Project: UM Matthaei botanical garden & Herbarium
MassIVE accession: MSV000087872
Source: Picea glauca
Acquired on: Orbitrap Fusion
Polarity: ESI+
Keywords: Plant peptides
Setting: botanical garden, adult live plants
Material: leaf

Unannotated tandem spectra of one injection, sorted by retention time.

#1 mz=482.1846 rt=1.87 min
50.967:3 62.088:4 85.029:8 97.029:4 127.039:6 140.068:100 169.044:6 178.049:10 243.062:7 250.071:16 252.088:8 259.076:31 266.815:5 311.099:8 318.108:8 320.172:7 333.113:24 340.102:9 441.288:6

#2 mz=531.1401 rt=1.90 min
85.029:13 127.039:9 145.050:6 182.034:7 191.039:20 198.028:2 200.044:29 209.050:7 270.049:12 272.065:36 277.000:4 279.056:27 281.071:100 321.051:3 334.735:4 334.768:3 351.034:2 360.081:17 362.097:58 377.037:2 387.737:2 441.091:6

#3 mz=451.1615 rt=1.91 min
104.108:5 136.062:25 137.065:3 184.064:100 248.054:1 258.067:2 268.104:21 334.678:2 334.712:2

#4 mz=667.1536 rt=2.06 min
77.067:1 98.976:2 143.002:2 170.997:2 177.008:2 201.007:5 209.012:4 219.018:42 227.023:5 237.028:46 242.037:2 255.039:3 261.028:4 279.037:2 293.033:3 295.050:3 305.033:6 311.044:7 329.056:4 353.055:41 353.097:5 363.058:8 371.065:100 381.070:2 389.075:4 394.078:3 515.109:7 667.153:6

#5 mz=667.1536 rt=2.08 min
128.955:2 158.997:2 201.008:6 209.014:2 219.018:40 227.023:6 237.028:45 255.038:2 260.042:2 261.028:3 269.034:2 279.039:2 293.032:3 305.033:4 311.045:5 329.055:4 334.718:2 353.054:34 353.094:7 363.059:10 371.065:100 389.080:2 394.081:2 412.893:2 515.107:5 526.227:2 667.157:5

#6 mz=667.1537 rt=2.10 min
51.040:1 82.929:1 98.976:3 161.012:2 177.007:2 201.008:6 209.013:2 219.018:39 227.023:4 237.028:43 255.038:2 261.028:5 269.033:2 293.032:3 295.046:2 305.033:4 311.045:6 329.055:3 345.051:2 353.054:33 353.092:5 363.058:8 371.065:100 389.077:3 394.080:4 515.112:7 667.157:4

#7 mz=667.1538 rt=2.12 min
143.001:2 170.997:3 197.989:2 201.008:6 209.012:2 219.018:47 227.023:5 237.028:54 255.040:3 261.028:3 279.038:3 293.033:2 305.034:5 311.044:7 329.055:5 335.046:2 345.050:2 353.054:41 353.093:7 359.027:2 363.059:8 371.065:100 389.076:2 460.669:2 515.107:6 617.248:2 619.902:2 667.158:6

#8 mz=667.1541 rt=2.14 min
51.941:2 95.879:2 201.007:5 209.012:3 219.018:40 227.022:5 237.028:46 261.027:5 279.038:3 293.034:2 305.032:5 311.043:8 335.046:3 353.054:33 353.091:4 363.060:13 371.065:100 400.763:3 413.078:3 435.310:2 515.105:8 667.161:4

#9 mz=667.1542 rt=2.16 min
88.080:4 201.007:6 209.012:6 219.018:38 227.024:5 237.028:47 294.205:3 305.034:8 311.043:8 318.012:3 329.056:5 334.680:7 334.717:7 337.094:3 353.055:34 353.093:6 363.060:8 363.163:4 371.065:100 452.892:4 667.149:4

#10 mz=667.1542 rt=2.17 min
106.124:5 158.846:5 219.018:41 237.028:47 256.951:5 297.850:5 305.033:6 329.055:6 353.055:34 353.090:6 363.057:7 371.065:100 379.878:5

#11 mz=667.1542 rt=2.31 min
82.913:2 163.810:2 201.007:6 203.023:2 209.013:3 219.018:49 227.023:6 237.005:3 237.029:49 255.039:2 261.027:5 276.082:2 279.039:3 281.030:2 305.033:5 311.045:8 329.053:4 334.748:4 345.052:3 353.054:36 353.092:4 363.060:15 371.065:100 445.713:2 515.109:7 583.811:2 592.198:2 667.152:6

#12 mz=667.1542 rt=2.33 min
82.905:2 119.976:2 135.171:2 158.997:2 161.012:2 201.007:5 204.031:2 206.054:2 209.012:2 219.018:45 227.022:4 237.028:47 255.039:2 261.029:5 281.032:3 287.021:3 293.034:3 305.033:3 311.045:9 329.054:3 345.048:3 353.054:37 353.091:3 363.061:11 371.065:100 515.107:5 537.107:2 667.151:4

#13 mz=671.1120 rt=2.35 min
98.976:3 143.002:6 158.996:2 161.012:6 177.007:2 182.997:2 201.007:8 219.018:35 229.002:4 237.028:25 247.013:2 271.013:3 289.002:1 295.014:3 297.028:2 307.013:4 315.038:1 325.024:2 337.024:3 355.033:42 363.060:3 371.063:2 373.044:100 391.056:3 396.061:2 509.061:13 517.089:3 671.108:4

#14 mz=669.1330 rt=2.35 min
98.976:3 116.986:2 143.001:3 161.012:3 201.007:9 219.018:46 227.022:4 237.028:40 261.028:5 279.038:2 295.012:2 305.033:2 307.012:2 311.044:7 329.055:2 353.054:34 353.092:7 355.033:31 363.059:11 371.065:100 373.044:78 389.075:2 394.078:2 415.054:2 507.081:27 515.107:9 517.087:6 669.134:35

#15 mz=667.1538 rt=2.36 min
98.976:2 116.986:1 170.997:1 177.007:1 201.006:5 219.018:29 227.023:3 237.028:32 255.039:2 261.029:4 269.034:2 279.039:2 293.033:2 305.034:3 311.045:6 329.055:3 335.045:2 345.049:2 353.054:33 353.092:5 363.060:13 371.065:100 389.076:4 394.081:2 413.076:4 497.098:1 515.107:13 667.156:22

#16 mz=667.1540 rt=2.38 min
98.976:1 170.997:1 177.007:2 189.007:2 201.007:7 209.012:2 218.996:1 219.018:43 227.023:5 237.028:50 255.040:2 261.028:6 263.024:2 279.040:2 293.033:2 305.033:5 311.044:8 329.056:3 345.049:2 353.054:39 353.092:5 363.060:13 371.065:100 389.076:3 394.082:2 505.106:2 515.111:5 667.157:5

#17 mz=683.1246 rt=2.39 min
69.933:2 140.967:2 219.019:4 224.984:6 234.991:9 237.029:3 265.989:2 266.995:5 277.001:4 278.995:5 290.995:3 302.996:8 309.005:4 321.007:3 326.008:5 327.016:17 339.038:2 358.012:3 368.019:17 369.026:100 383.103:4 475.096:3

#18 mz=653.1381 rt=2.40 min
98.976:3 110.976:3 143.002:5 158.997:3 170.997:3 177.008:5 201.006:13 219.018:76 227.023:11 237.028:91 237.052:5 261.029:5 269.033:6 293.034:4 305.033:9 311.044:8 323.045:3 329.055:5 339.037:14 339.104:7 353.054:49 353.092:8 357.049:21 357.087:3 363.060:10 371.065:100 491.088:3 653.143:9

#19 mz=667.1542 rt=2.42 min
98.976:2 143.002:2 158.996:2 161.012:2 177.007:2 189.008:2 201.007:6 209.012:3 219.018:46 227.022:4 237.028:47 255.039:3 261.028:5 269.034:2 279.039:3 293.035:2 305.033:4 311.044:9 329.054:4 345.049:3 353.054:38 353.091:3 363.060:14 367.069:4 371.065:100 389.077:2 515.108:8 667.157:5

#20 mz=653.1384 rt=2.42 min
143.001:3 153.054:3 161.012:3 177.007:3 201.007:10 209.012:4 219.018:75 219.038:5 227.023:7 237.028:77 261.028:8 267.015:2 305.032:4 311.045:9 323.046:3 329.054:8 335.045:3 337.089:4 339.041:16 339.105:38 353.054:48 353.092:6 357.048:24 363.060:10 371.065:100 394.079:3 491.085:5 653.139:7

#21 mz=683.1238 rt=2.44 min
60.951:1 104.018:1 119.104:2 158.975:2 198.967:2 200.984:4 216.979:3 219.018:4 224.985:3 234.990:10 237.030:2 265.988:2 266.994:5 278.996:6 290.995:2 302.995:6 309.005:3 326.009:6 327.016:14 334.682:3 334.715:3 358.014:3 367.072:8 367.138:2 368.019:16 369.026:100 379.032:3

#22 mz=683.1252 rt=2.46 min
135.044:2 158.975:2 198.969:3 200.985:2 216.980:3 219.017:2 224.984:3 234.990:11 265.989:2 266.995:7 277.002:2 278.995:3 290.995:3 293.010:2 302.996:8 309.005:2 311.020:2 321.005:2 326.008:7 327.016:19 334.699:2 367.070:2 368.020:18 369.026:100 369.065:4 379.033:3 620.549:2 670.498:2

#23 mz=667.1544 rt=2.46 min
143.002:2 170.996:2 201.007:7 209.012:3 219.018:49 227.022:7 237.028:56 255.038:2 261.028:6 269.033:2 273.028:2 279.039:2 287.025:2 293.033:2 295.050:2 305.033:5 311.044:9 329.055:4 345.050:2 353.054:45 353.091:3 363.060:15 369.027:2 371.065:100 389.076:3 394.083:2 515.107:6 667.157:4

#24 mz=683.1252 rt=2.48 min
135.044:1 167.994:1 198.969:2 200.985:4 216.980:2 224.985:4 234.990:10 250.999:2 258.990:2 265.986:2 266.995:6 277.000:2 278.994:3 290.996:3 293.012:3 302.995:7 309.006:3 311.021:2 321.018:1 326.009:4 327.015:16 333.006:2 359.016:1 368.019:15 369.026:100 379.030:2 441.828:1 492.515:1

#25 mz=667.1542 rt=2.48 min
98.976:2 143.002:1 161.012:2 170.996:2 201.007:6 209.012:3 219.018:48 227.023:6 237.028:51 255.038:2 261.029:5 279.039:3 281.033:2 287.022:1 293.034:2 305.032:5 311.044:8 329.053:4 335.045:2 345.050:2 353.054:43 353.091:4 363.060:15 371.065:100 389.077:3 394.080:2 515.108:6 667.152:5

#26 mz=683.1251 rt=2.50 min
97.028:1 135.044:2 136.018:1 148.855:1 200.985:3 216.981:3 224.985:4 234.990:9 236.984:1 242.996:2 258.990:2 265.988:2 266.995:5 277.001:2 278.995:4 290.995:3 293.008:1 302.994:9 309.007:2 311.298:1 326.011:6 327.016:15 334.716:1 359.016:2 368.020:13 369.026:100 379.032:2 549.892:1

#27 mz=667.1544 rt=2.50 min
98.976:2 143.002:1 161.012:2 170.996:2 177.007:2 201.007:6 209.013:3 219.018:45 227.023:6 237.028:48 255.039:2 261.028:6 269.033:2 279.039:2 287.023:2 293.034:3 305.033:5 311.043:7 329.056:5 345.049:1 353.054:41 353.090:3 363.060:13 371.065:100 389.077:4 394.082:2 515.108:7 667.155:5

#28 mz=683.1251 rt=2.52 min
89.957:1 135.045:2 169.160:1 200.985:2 216.980:2 224.984:4 234.990:11 241.987:1 242.994:2 265.988:2 266.994:6 277.001:3 278.995:5 290.995:3 293.009:1 302.995:10 309.005:3 311.022:2 326.009:5 327.016:17 334.666:1 351.014:1 359.017:3 367.069:2 368.020:17 369.026:100 379.032:3 387.037:1

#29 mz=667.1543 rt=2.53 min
98.976:2 143.002:2 158.997:1 161.012:1 177.007:1 201.007:6 209.012:2 219.018:45 227.023:5 237.028:50 255.039:2 261.028:6 269.033:2 279.039:2 293.034:3 305.033:5 311.044:8 329.055:4 353.054:41 353.090:3 363.060:14 369.026:2 371.065:100 389.077:3 394.081:2 505.101:2 515.108:6 667.151:4

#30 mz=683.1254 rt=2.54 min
135.044:1 200.985:3 216.979:2 224.985:6 225.022:1 234.990:12 242.994:2 258.991:2 265.988:2 266.995:5 277.001:3 278.995:4 290.996:3 300.999:1 302.995:9 309.006:2 311.020:1 321.006:1 326.008:5 327.017:15 358.017:2 359.014:2 368.020:14 369.026:100 379.032:2 387.040:2 558.806:1

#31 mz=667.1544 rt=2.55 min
98.976:2 143.002:2 158.997:2 161.012:2 170.996:2 177.007:2 201.007:6 209.012:2 219.018:45 227.023:5 237.028:50 255.038:2 261.028:5 269.034:3 279.040:2 293.034:3 295.049:2 305.032:4 311.043:8 329.056:3 353.054:41 363.060:13 369.026:2 371.065:100 389.075:3 394.081:2 515.108:6 667.152:5

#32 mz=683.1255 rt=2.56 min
135.044:2 186.969:1 200.985:5 216.980:3 224.984:5 234.990:9 241.987:1 242.994:2 251.000:1 266.994:5 277.001:3 278.995:4 290.996:2 302.994:7 309.006:2 311.021:2 321.004:2 326.009:5 327.016:16 333.007:2 359.019:3 368.019:15 369.026:100 371.067:2 379.032:4 387.034:1 459.467:1 527.244:1

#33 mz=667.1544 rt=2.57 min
98.976:2 161.012:1 170.996:2 177.007:1 201.007:6 209.013:2 219.018:46 227.023:5 237.028:47 255.039:2 261.028:5 269.033:2 279.039:2 281.034:1 293.034:2 305.033:4 311.044:8 329.055:3 345.050:2 353.054:41 353.090:2 363.059:12 369.025:3 371.065:100 389.076:3 394.082:2 515.107:6 667.153:4

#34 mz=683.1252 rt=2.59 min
135.044:1 198.970:2 200.985:4 216.980:4 224.985:5 234.990:11 242.994:2 258.989:2 265.989:2 266.996:6 277.000:3 278.996:5 290.996:3 293.011:1 302.995:10 309.006:2 311.020:2 320.771:1 326.009:5 327.016:17 333.007:2 351.017:1 358.013:2 359.020:1 368.019:13 369.026:100 371.064:1 379.034:2

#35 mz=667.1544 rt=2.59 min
98.976:1 143.002:2 158.996:2 161.012:2 201.007:6 209.012:2 219.018:44 227.023:6 237.028:49 243.018:2 251.023:2 255.039:3 261.029:6 273.028:1 279.039:2 293.034:2 305.032:4 311.044:8 329.054:4 345.049:1 353.054:44 363.060:13 369.026:2 371.065:100 389.075:3 394.081:2 515.108:5 667.158:4

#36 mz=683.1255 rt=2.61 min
135.044:2 200.985:4 216.979:3 224.985:4 234.990:11 251.001:1 258.989:1 265.989:2 266.994:7 277.000:3 278.995:4 290.994:2 293.010:3 302.996:7 309.005:2 311.021:1 321.005:2 326.008:5 327.016:16 339.018:1 359.015:2 368.019:15 369.026:100 371.064:1 379.033:2 387.038:2

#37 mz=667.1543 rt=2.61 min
98.976:2 143.002:2 161.012:2 170.997:2 177.007:2 201.007:6 209.012:2 219.018:42 227.023:5 237.028:42 255.039:2 261.028:5 269.033:2 279.039:2 293.033:2 305.033:5 311.044:7 329.055:3 345.050:1 353.054:40 353.090:3 363.060:11 369.027:2 371.065:100 389.076:3 394.081:2 515.107:6 667.157:4

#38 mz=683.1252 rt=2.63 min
135.044:2 200.984:5 216.979:2 219.017:1 224.985:4 234.990:10 242.993:1 258.990:2 265.987:2 266.994:5 277.001:3 278.996:4 290.995:3 293.010:2 302.995:9 309.005:3 311.021:2 326.008:4 327.016:17 333.004:1 339.014:1 353.057:1 359.016:2 368.019:12 369.026:100 371.065:3 379.034:3

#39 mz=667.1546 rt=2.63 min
98.976:2 161.012:1 170.997:2 177.008:1 201.007:6 209.012:3 219.018:44 227.023:5 237.028:46 261.028:5 269.034:2 279.038:3 281.033:1 293.034:2 303.038:1 305.032:7 311.044:7 329.054:4 335.043:2 345.050:2 353.054:43 363.059:11 369.026:2 371.065:100 389.075:3 394.080:2 515.107:7 667.158:6

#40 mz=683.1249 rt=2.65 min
135.044:1 198.969:1 200.985:4 216.980:2 219.018:3 224.985:4 234.990:11 237.028:3 242.994:1 258.989:1 265.986:3 266.994:7 277.001:3 278.996:3 290.994:3 293.011:1 302.996:9 309.005:3 326.009:5 327.016:18 333.003:2 353.054:2 359.018:1 367.070:2 368.019:13 369.026:100 371.065:6 379.034:3

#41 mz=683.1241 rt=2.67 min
200.984:4 216.980:2 219.017:8 224.985:4 234.990:11 237.028:6 242.995:2 258.989:2 265.988:3 266.995:7 277.001:2 278.996:5 290.994:3 293.009:3 302.995:9 309.005:2 311.018:2 326.009:5 327.016:18 353.056:5 359.015:2 363.059:2 368.019:14 369.026:100 371.065:13 379.031:2 387.058:3 521.095:3

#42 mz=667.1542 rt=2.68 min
98.976:2 161.012:2 170.996:2 189.007:2 201.006:6 209.012:3 219.018:45 227.023:6 237.028:50 261.028:6 269.033:2 279.038:3 293.033:2 295.047:2 305.032:5 311.045:7 329.056:3 335.042:2 337.091:2 345.051:2 353.053:41 363.060:10 369.027:2 371.065:100 389.076:3 394.080:2 515.107:6 667.157:7

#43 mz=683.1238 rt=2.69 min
200.985:4 216.979:2 219.018:8 224.983:4 234.990:11 237.028:8 242.994:3 250.999:1 258.990:2 265.987:2 266.995:5 276.999:3 278.994:4 290.995:3 293.009:2 302.995:9 309.005:3 326.009:6 327.017:17 353.054:6 359.019:2 363.060:2 368.020:13 369.026:100 371.065:17 379.032:3 387.057:3 521.099:2

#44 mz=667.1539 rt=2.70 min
98.976:2 143.002:2 161.012:1 170.996:2 177.007:2 201.007:6 209.012:2 219.018:40 227.023:5 237.028:42 243.018:2 261.029:5 269.033:2 279.040:2 281.034:1 293.033:2 305.032:4 311.044:6 329.055:3 337.089:2 353.054:37 363.060:9 369.027:2 371.065:100 389.077:2 394.080:2 515.109:6 667.156:6

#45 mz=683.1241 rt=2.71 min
135.044:1 198.969:1 200.985:3 216.980:3 219.018:2 224.984:4 234.990:11 237.028:3 242.995:2 265.986:2 266.995:7 277.000:2 278.995:5 290.995:2 293.010:1 302.995:9 309.003:2 311.020:2 326.009:5 327.016:18 353.053:3 359.019:2 368.020:13 369.026:100 371.065:8 379.033:2 521.097:2

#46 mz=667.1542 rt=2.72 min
158.996:2 161.013:2 170.997:2 177.007:1 201.007:5 209.012:2 219.018:42 227.022:5 237.028:44 251.022:2 255.040:2 261.029:4 269.034:1 279.039:1 293.031:3 305.032:5 310.035:2 311.045:7 329.055:3 353.054:40 359.025:2 363.060:9 369.027:2 371.065:100 389.076:3 394.080:2 515.111:6 667.155:6

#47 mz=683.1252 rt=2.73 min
135.044:3 198.969:2 200.984:3 216.979:2 224.985:3 234.990:12 237.028:1 242.995:2 258.989:2 265.988:1 266.995:6 277.001:2 278.996:5 290.994:2 293.010:2 302.995:9 309.006:3 311.021:2 321.006:2 326.009:6 327.016:17 358.012:1 359.018:1 368.019:14 369.026:100 371.065:2 379.033:2 387.038:1

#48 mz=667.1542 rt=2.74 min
170.997:1 201.007:6 209.012:2 219.018:42 227.022:5 237.028:43 255.039:2 261.028:4 269.033:2 273.028:2 279.039:1 287.022:1 293.033:1 295.048:1 305.032:6 311.044:7 323.045:1 329.055:4 345.049:1 353.054:36 363.060:9 371.065:100 389.074:3 394.081:2 413.076:1 497.097:1 515.107:5 667.155:7

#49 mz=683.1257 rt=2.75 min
135.044:1 198.969:1 200.985:4 216.979:3 224.984:4 234.990:9 242.996:2 258.990:1 265.988:2 266.994:5 277.000:2 278.996:4 290.995:2 293.010:1 302.995:9 309.005:2 311.022:2 321.005:2 326.008:5 327.016:17 333.008:1 359.016:2 368.019:12 369.026:100 379.032:2 387.040:1

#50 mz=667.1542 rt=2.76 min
98.976:2 158.996:1 161.012:1 177.008:1 201.007:5 209.013:2 219.018:37 227.023:3 237.028:41 251.022:2 261.028:5 269.034:1 279.038:2 293.033:3 295.050:1 305.033:5 311.043:7 329.055:4 335.044:1 353.054:37 363.061:9 371.065:100 389.075:2 394.078:2 413.075:1 505.103:1 515.106:5 667.154:6

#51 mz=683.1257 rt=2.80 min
135.044:2 158.974:1 198.969:1 200.984:4 216.980:3 224.984:5 234.990:11 242.994:2 258.991:2 265.987:2 266.995:6 277.000:2 278.995:5 290.996:3 293.009:2 302.995:10 309.005:2 311.021:2 321.007:2 326.009:5 327.016:18 358.013:1 359.019:2 368.019:12 369.026:100 379.032:2 387.037:2
